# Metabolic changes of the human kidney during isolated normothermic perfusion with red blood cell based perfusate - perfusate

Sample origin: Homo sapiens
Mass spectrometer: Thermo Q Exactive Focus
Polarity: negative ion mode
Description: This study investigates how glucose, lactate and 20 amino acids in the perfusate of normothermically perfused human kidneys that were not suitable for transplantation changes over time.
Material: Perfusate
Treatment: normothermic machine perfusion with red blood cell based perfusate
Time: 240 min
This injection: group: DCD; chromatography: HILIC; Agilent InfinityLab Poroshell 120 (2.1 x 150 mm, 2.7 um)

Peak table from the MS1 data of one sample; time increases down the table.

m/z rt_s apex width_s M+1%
434.490 209 2.8e4 5 -
127.943 209 2.1e5 44 -
110.917 209 1.1e5 44 -
91.967 210 1.6e5 44 -
222.010 211 6.2e4 66 -
303.979 211 1.1e5 36 -
693.333 211 2.8e4 34 -
200.931 213 1.0e5 116 -
210.931 218 1.9e5 80 -
209.934 218 4.8e4 73 -
167.834 222 9.2e4 36 -
136.898 222 4.9e4 7 -
221.970 222 4.9e4 35 -
302.066 222 3.0e4 42 -
131.071 223 7.4e4 98 -
222.968 224 2.1e5 100 -
200.951 224 3.0e4 58 -
196.020 225 3.5e4 19 -
131.035 225 6.7e4 13 -
175.964 225 4.5e4 31 -
149.031 226 6.3e4 29 -
254.938 227 1.7e5 58 -
176.961 227 1.3e5 31 -
279.960 227 7.5e4 27 -
380.013 227 1.5e5 49 -
280.937 227 5.9e4 89 -
251.945 228 1.1e5 57 -
202.960 228 3.0e4 47 -
173.968 228 9.5e4 32 -
204.942 229 4.4e4 18 -
237.916 230 1.2e5 23 -
253.941 230 8.1e4 58 -
237.008 230 2.9e4 27 -
168.832 231 1.4e5 39 -
239.912 231 8.0e4 23 -
437.972 231 4.7e4 47 -
277.059 232 1.2e5 34 -
184.005 232 5.4e4 24 -
317.890 232 3.5e4 20 -
142.925 232 5.1e4 28 -
161.935 233 2.1e5 28 -
315.893 233 3.7e4 23 -
186.002 233 3.5e4 27 -
157.036 233 4.1e4 24 -
247.990 234 5.4e4 43 -
316.889 234 1.5e5 23 -
162.934 234 5.1e4 25 -
196.910 234 3.4e4 28 -
200.987 235 2.9e4 30 -
117.056 236 2.4e5 51 -
266.803 236 3.5e4 31 -
154.881 236 5.2e4 45 -
279.056 236 3.7e4 33 -
228.963 236 3.3e4 35 -
152.883 237 1.3e5 50 -
270.798 237 3.9e4 33 -
333.040 237 3.7e4 20 -
324.944 237 3.6e4 71 -
261.087 237 3.1e4 21 -
382.010 237 1.1e5 52 -
385.150 237 1.0e5 27 -
210.842 237 6.1e4 42 -
439.969 237 4.7e4 39 -
267.036 237 3.8e4 21 -
335.037 238 3.8e4 20 -
97.965 238 5.7e4 34 -
212.839 238 3.1e4 35 -
208.845 238 4.2e4 45 -
113.055 239 7.4e4 28 -
232.801 239 2.9e4 18 -
175.047 240 1.1e5 25 -
215.032 241 1.0e5 44 -
230.801 241 5.2e4 27 -
234.802 241 4.6e4 28 -
231.802 241 4.3e4 27 -
192.911 242 1.2e5 41 -
236.799 242 4.8e4 27 -
265.039 242 3.7e4 24 -
226.996 242 3.5e4 41 -
243.135 242 3.1e4 44 -
201.983 242 9.0e4 32 -
174.023 243 4.3e4 30 -
225.024 243 3.7e4 34 -
196.903 243 9.9e4 30 -
157.976 243 8.1e4 38 -
370.158 244 1.1e5 36 -
268.801 244 5.6e4 35 -
405.132 244 2.4e5 29 21
150.886 244 1.2e5 50 -
217.030 244 3.2e4 41 -
228.803 245 3.9e4 23 -
216.853 245 1.2e5 64 -
229.119 245 6.1e4 47 -
257.820 246 4.5e4 16 -
255.822 246 3.9e4 14 -
233.799 246 3.6e4 15 -
129.019 246 3.5e4 74 -
192.033 247 4.2e4 26 -
261.822 247 5.5e4 16 -
259.820 247 4.8e4 14 -
258.837 247 3.5e4 34 -
263.817 247 3.4e4 15 -
197.038 247 2.8e4 39 -
181.072 248 5.0e4 38 -
138.890 248 8.2e4 54 -
130.992 248 2.9e4 87 -
124.984 249 8.5e4 30 -
258.821 249 3.6e4 17 -
214.022 251 7.3e4 29 -
201.035 252 1.0e5 43 -
217.854 252 3.1e4 52 -
153.868 252 6.7e4 28 -
432.151 253 1.3e5 18 -
233.918 253 2.8e4 45 -
121.944 254 2.0e5 52 -
119.985 254 2.8e4 59 -
256.994 254 3.7e4 30 -
150.111 254 2.9e4 104 -
155.865 255 4.6e4 27 -
209.949 255 4.5e4 25 -
134.853 255 3.5e4 12 -
254.997 255 2.9e4 34 -
134.937 258 2.8e4 5 -
178.051 258 1.3e5 31 -
186.077 259 4.6e4 34 -
304.078 259 3.6e4 99 -
143.868 261 3.0e4 58 -
191.858 262 2.6e5 86 -
193.854 263 1.2e5 51 -
357.937 263 3.8e4 97 -
148.970 264 3.8e4 97 -
179.902 264 3.5e4 58 -
243.062 264 5.5e4 56 -
174.887 264 4.3e4 79 -
105.019 264 3.9e4 9 -
105.019 267 4.5e4 4 -
177.905 269 5.4e4 55 -
239.092 274 2.9e4 27 -
136.898 276 3.5e4 3 -
226.057 279 7.1e4 46 -
407.032 279 5.5e4 168 -
126.905 279 4.7e4 250 -
119.069 280 2.8e4 95 -
81.046 281 6.3e4 240 -
223.082 283 2.2e5 44 -
163.061 287 4.5e4 34 -
267.073 287 3.3e4 47 -
176.983 288 4.9e4 46 -
152.939 293 3.6e4 61 -
127.001 296 1.8e5 64 -
123.056 297 2.3e5 327 -
137.072 297 5.3e4 284 -
223.020 300 3.4e4 63 -
192.856 302 8.1e4 200 -
147.004 306 5.0e4 208 -
115.040 306 1.4e5 48 -
85.999 310 1.1e5 276 -
96.986 311 8.5e4 310 -
201.906 312 5.3e4 174 -
183.934 314 7.1e4 158 -
190.859 314 1.2e5 204 -
189.040 315 3.1e4 44 -
105.019 318 4.1e4 54 -
144.866 318 3.0e4 71 -
218.876 320 1.9e5 90 -
89.047 321 5.4e4 3 -
204.924 323 3.6e4 151 -
89.046 324 7.7e4 4 -
247.892 324 5.2e4 46 -
89.002 325 7.4e4 9 -
147.066 325 1.1e5 53 -
105.019 325 4.2e4 3 -
89.047 327 1.0e5 2 -
220.873 328 6.0e4 66 -
89.047 329 1.1e5 5 -
115.021 329 1.0e5 8 -
105.019 329 4.0e4 4 -
235.120 329 6.0e4 229 -
194.093 331 5.6e4 277 -
157.011 332 8.7e4 91 -
175.124 332 7.4e4 304 -
162.913 332 3.6e4 108 -
105.019 333 3.8e4 4 -
217.012 333 5.0e4 37 -
201.122 334 8.1e4 330 -
126.998 334 3.2e4 13 -
129.017 334 8.7e4 90 -
89.046 335 1.1e5 1 -
89.001 335 1.0e5 3 -
376.110 336 2.5e5 55 -
125.001 336 8.6e4 44 -
186.975 336 3.1e4 10 -
89.046 337 1.4e5 2 -
89.001 337 7.7e4 2 -
161.108 337 1.1e5 282 -
133.031 337 7.6e4 70 -
146.025 337 5.8e4 262 -
188.949 338 1.4e5 52 -
135.027 338 7.5e4 47 -
221.104 338 2.0e5 301 -
167.837 338 1.2e5 145 -
189.046 338 9.2e4 39 -
257.239 338 4.7e4 124 -
150.002 338 2.8e4 93 -
89.047 338 1.3e5 4 -
89.002 338 1.2e5 4 -
163.008 338 3.8e4 229 -
270.975 338 3.4e4 27 -
170.082 338 3.1e4 35 -
151.061 339 5.6e4 68 -
115.021 339 1.4e5 47 -
251.115 339 4.6e4 37 -
171.831 339 7.7e4 140 -
221.012 339 7.1e4 36 -
105.019 339 4.0e4 8 -
253.119 340 4.4e4 34 -
92.034 340 3.8e4 2 -
169.834 340 1.5e5 151 -
148.980 340 1.3e5 52 -
160.954 340 8.2e4 285 -
377.113 340 4.0e4 41 -
224.104 340 3.3e4 48 -
285.270 340 3.0e4 31 -
159.075 341 8.0e4 321 -
191.107 341 4.6e4 111 -
209.129 341 3.1e4 196 -
174.056 341 5.3e4 26 -
288.986 342 1.4e5 45 -
313.051 342 3.8e4 36 -
258.996 342 3.5e4 38 -
239.103 343 3.2e4 35 -
89.001 343 1.3e5 5 -
114.024 343 3.3e4 25 -
185.012 344 2.1e5 56 -
174.002 344 1.7e5 65 -
89.047 344 1.4e5 5 -
148.096 344 1.1e5 284 -
180.078 344 5.4e4 253 -
115.921 344 8.1e4 75 -
89.002 345 1.4e5 21 -
243.968 345 5.1e4 47 -
118.005 345 4.8e4 367 -
92.034 346 4.2e4 8 -
172.088 347 1.2e5 350 -
214.946 347 3.6e4 38 -
213.004 348 7.4e4 45 -
89.047 349 1.3e5 5 -
105.019 349 4.2e4 13 -
202.041 350 5.0e4 35 -
147.056 351 3.4e4 229 -
172.030 351 4.4e4 42 -
287.989 351 3.6e4 41 -
195.077 351 3.0e4 11 -
210.088 351 1.5e5 267 13
118.927 352 3.8e4 116 -
89.047 352 1.3e5 10 -
134.080 353 4.1e4 233 -
174.040 353 3.8e4 48 -
241.030 353 3.3e4 54 -
89.001 354 1.2e5 6 -
319.152 354 4.4e4 210 -
186.923 354 2.8e4 38 -
140.009 357 2.8e4 151 -
161.072 357 4.2e4 337 -
92.034 357 3.7e4 3 -
404.014 358 2.8e4 97 -
254.220 360 2.8e4 176 -
89.047 361 1.1e5 4 -
89.001 361 6.7e4 3 -
131.061 361 4.5e4 239 -
364.097 362 3.1e4 34 -
105.019 365 4.2e4 2 -
89.047 366 9.9e4 8 -
105.019 366 3.3e4 2 -
89.048 367 6.8e4 3 -
150.075 367 4.1e4 177 -
206.994 367 3.0e4 59 -
189.139 371 1.0e5 316 -
105.019 371 5.1e4 5 -
192.078 374 4.5e4 273 -
132.012 374 1.2e5 47 -
333.131 374 3.9e4 114 -
282.251 376 3.7e4 240 -
89.001 377 7.9e4 3 -
105.019 378 4.2e4 3 -
89.002 379 9.0e4 9 -
89.047 380 7.7e4 4 -
164.091 380 5.4e4 235 -
89.001 381 5.6e4 3 -
349.074 381 1.8e5 197 -
89.046 381 7.1e4 3 -
89.002 382 7.0e4 3 -
105.019 383 4.2e4 4 -
89.047 384 6.8e4 3 -
92.034 384 4.5e4 34 -
105.019 385 3.9e4 2 -
119.069 386 2.8e4 9 -
263.103 390 4.2e4 41 -
157.872 391 3.3e4 122 -
89.047 392 5.8e4 7 -
155.874 393 6.2e4 155 -
105.019 393 4.7e4 3 -
171.947 393 3.6e4 65 -
89.002 396 6.2e4 13 -
89.046 397 5.6e4 3 -
301.238 403 3.1e4 101 -
176.983 405 4.0e4 81 -
89.047 406 4.8e4 11 -
101.981 406 3.0e4 69 -
119.069 406 2.8e4 16 -
151.040 410 4.0e4 70 -
201.057 412 5.6e4 47 -
166.835 419 4.2e4 37 -
89.047 420 3.7e4 9 -
89.002 423 3.6e4 5 -
164.839 424 7.9e4 51 -
162.842 425 8.6e4 54 -
89.002 426 3.3e4 15 -
119.069 427 2.8e4 12 -
382.954 435 3.0e4 44 -
373.061 435 5.4e4 46 -
143.991 435 5.0e4 81 -
89.047 436 2.8e4 25 -
297.079 437 4.4e4 60 -
105.989 437 3.6e4 118 -
457.136 440 3.0e4 34 -
276.077 441 8.6e4 50 -
278.077 441 3.5e4 43 -
129.019 442 2.9e4 78 -
71.014 442 1.6e5 20 -
207.089 443 3.2e4 111 -
140.986 446 8.2e4 133 -
248.080 446 4.0e4 25 -
345.028 451 2.8e4 37 -
214.047 451 4.9e4 241 -
129.019 452 3.2e4 5 -
319.006 453 7.3e4 46 -
321.003 453 2.8e4 37 -
71.014 453 2.2e5 10 -
279.981 453 9.4e4 70 -
280.979 453 2.8e4 44 -
118.969 454 2.8e4 15 -
287.082 455 3.0e4 35 -
244.897 455 3.2e4 81 -
119.069 456 3.2e4 22 -
283.029 456 2.0e5 72 -
187.051 457 3.4e4 95 -
127.001 457 2.6e5 86 -
116.972 458 6.4e4 100 -
332.084 458 1.0e5 74 13
237.014 458 4.4e4 48 -
129.019 460 3.5e4 6 -
207.139 460 2.8e4 258 -
277.060 461 3.0e4 70 -
304.977 461 3.0e4 38 -
217.878 462 5.0e4 105 -
346.025 462 9.9e4 49 -
232.105 462 3.7e4 32 -
119.000 462 3.5e4 29 -
119.070 463 2.9e4 2 -
226.065 463 5.0e4 34 -
282.033 464 4.9e4 64 -
296.991 464 3.0e4 49 -
369.109 465 3.5e4 31 -
417.228 465 5.4e4 8 29
286.025 468 4.8e4 73 -
218.033 468 2.5e5 61 -
114.028 468 4.1e4 47 -
119.070 468 3.2e4 10 -
105.017 469 2.8e4 40 -
276.986 469 5.1e4 65 -
248.089 469 3.0e4 28 -
374.148 470 1.3e5 45 -
223.080 470 4.5e4 48 -
243.048 470 3.3e4 41 -
466.142 470 3.8e4 14 -
168.089 470 3.3e4 36 -
361.123 470 2.8e4 30 -
244.056 471 1.1e5 63 -
125.024 471 6.0e4 57 -
241.081 471 1.1e5 51 -
267.072 471 5.7e4 34 -
167.083 472 4.6e4 55 -
205.052 472 6.8e4 53 -
247.124 472 3.9e4 51 -
181.060 473 1.3e5 50 -
221.071 473 3.9e4 38 -
321.080 473 1.7e5 46 -
276.131 473 2.9e4 24 -
124.066 474 7.1e4 53 -
224.073 474 1.9e5 63 -
219.034 474 4.8e4 52 -
373.152 474 3.4e4 36 -
153.017 475 9.6e4 63 -
250.099 475 2.9e4 25 -
463.093 476 6.6e4 36 -
381.101 476 6.2e4 49 -
270.091 476 4.7e4 87 -
441.122 476 3.4e4 26 -
261.059 476 9.5e4 53 -
